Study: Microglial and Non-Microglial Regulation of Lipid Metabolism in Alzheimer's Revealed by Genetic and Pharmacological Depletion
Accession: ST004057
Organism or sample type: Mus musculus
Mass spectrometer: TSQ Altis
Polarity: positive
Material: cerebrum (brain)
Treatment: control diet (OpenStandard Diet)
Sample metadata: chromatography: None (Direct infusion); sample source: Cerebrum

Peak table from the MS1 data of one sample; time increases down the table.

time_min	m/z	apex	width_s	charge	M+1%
0.08	728.0	1.6e5	5	-	-
0.20	726.8	1.7e5	10	-	-
0.25	729.0	1.7e5	8	-	-
0.28	628.8	1.7e5	20	-	-
0.30	650.1	1.6e5	6	-	-
0.35	643.8	1.7e5	7	-	-
0.35	876.1	1.3e5	14	-	-
0.37	514.6	1.5e5	10	-	-
0.38	552.7	1.7e5	7	-	-
0.42	859.2	1.5e5	12	-	-
0.42	728.3	1.5e5	6	-	-
0.42	557.0	1.3e5	5	-	-
0.47	611.7	1.6e5	6	-	-
0.50	566.5	1.7e5	20	-	-
0.50	947.7	1.6e5	9	-	-
0.50	568.7	1.1e5	8	-	-
0.52	929.0	1.7e5	17	-	-
0.52	663.8	9.5e4	8	-	-
0.55	647.9	1.4e5	7	-	-
0.55	720.2	1.2e5	4	-	-
0.57	643.8	1.7e5	9	-	-
0.57	665.1	1.2e5	6	-	-
0.62	554.2	1.5e5	8	-	-
0.63	992.8	1.7e5	19	-	-
0.65	551.8	1.5e5	7	-	-
0.67	993.3	1.8e5	20	-	-
0.67	956.2	1.4e5	7	-	-
0.67	590.3	1.2e5	16	-	-
0.68	950.1	1.5e5	8	-	-
0.70	625.5	1.7e5	10	-	-
0.72	564.6	1.5e5	26	-	-
0.73	874.8	1.5e5	14	-	-
0.73	640.9	1.5e5	6	-	-
0.75	656.0	1.5e5	13	-	-
0.75	642.7	1.4e5	20	-	-
0.77	901.0	1.7e5	7	-	-
0.77	909.1	1.4e5	6	-	-
0.78	637.9	1.5e5	9	-	-
0.82	651.9	1.7e5	8	-	-
0.82	904.2	1.6e5	14	-	-
0.82	952.3	1.5e5	10	-	-
0.82	591.9	1.4e5	9	-	-
0.82	513.7	1.1e5	12	-	-
0.83	648.0	1.7e5	8	-	-
0.83	542.5	1.3e5	21	-	-
0.85	998.3	1.6e5	8	-	-
0.85	698.8	1.6e5	255	-	-
0.85	678.0	1.6e5	12	-	-
0.85	932.1	1.4e5	6	-	-
0.87	882.0	1.4e5	8	-	-
0.89	994.9	1.7e5	25	-	-
0.90	560.8	1.4e5	11	-	-
0.92	890.4	1.6e5	8	-	-
0.92	650.6	1.3e5	9	-	-
0.94	636.9	1.7e5	258	-	-
0.95	952.9	1.7e5	298	-	-
0.95	550.3	1.7e5	20	-	-
0.95	982.1	1.7e5	264	-	-
0.95	973.1	1.7e5	6	-	-
0.95	552.5	1.6e5	9	-	-
0.95	933.3	1.5e5	251	-	-
0.97	554.3	1.7e5	14	-	-
0.97	563.7	1.7e5	7	-	-
0.97	540.2	1.5e5	11	-	-
0.97	592.6	1.4e5	14	-	-
0.99	539.4	1.5e5	8	-	-
0.99	628.3	1.1e5	253	-	-
1.00	878.9	1.6e5	247	-	-
1.00	972.3	1.5e5	247	-	-
1.00	968.4	1.2e5	244	-	-
5.02	924.4	1.7e5	250	-	-
5.04	939.1	1.5e5	249	-	-
5.05	979.9	1.7e5	252	-	-
5.06	637.9	1.7e5	253	-	-
5.06	648.9	1.6e5	11	-	-
5.09	958.3	1.6e5	6	-	-
5.09	977.2	1.6e5	6	-	-
5.10	623.9	1.1e5	6	-	-
5.12	864.9	1.6e5	7	-	-
5.14	993.6	1.7e5	254	-	-
5.16	953.2	1.7e5	10	-	-
5.16	960.2	1.6e5	254	-	-
5.18	996.3	1.2e5	13	-	-
5.21	988.4	1.6e5	6	-	-
5.22	673.8	1.7e5	6	-	-
5.24	663.9	1.4e5	5	-	-
5.25	622.1	1.4e5	9	-	-
5.26	618.2	1.2e5	7	-	-
5.32	648.1	1.7e5	7	-	-
5.32	636.5	1.6e5	25	-	-
5.32	999.6	1.0e5	7	-	-
5.40	926.0	1.6e5	11	-	-
5.40	990.2	1.6e5	24	-	-
5.40	608.5	1.4e5	7	-	-
5.41	612.1	1.0e5	11	-	-
5.42	970.2	1.5e5	9	-	-
5.42	619.7	1.1e5	6	-	-
5.44	665.0	1.7e5	13	-	-
5.44	885.1	1.4e5	7	-	-
5.45	614.3	1.6e5	9	-	-
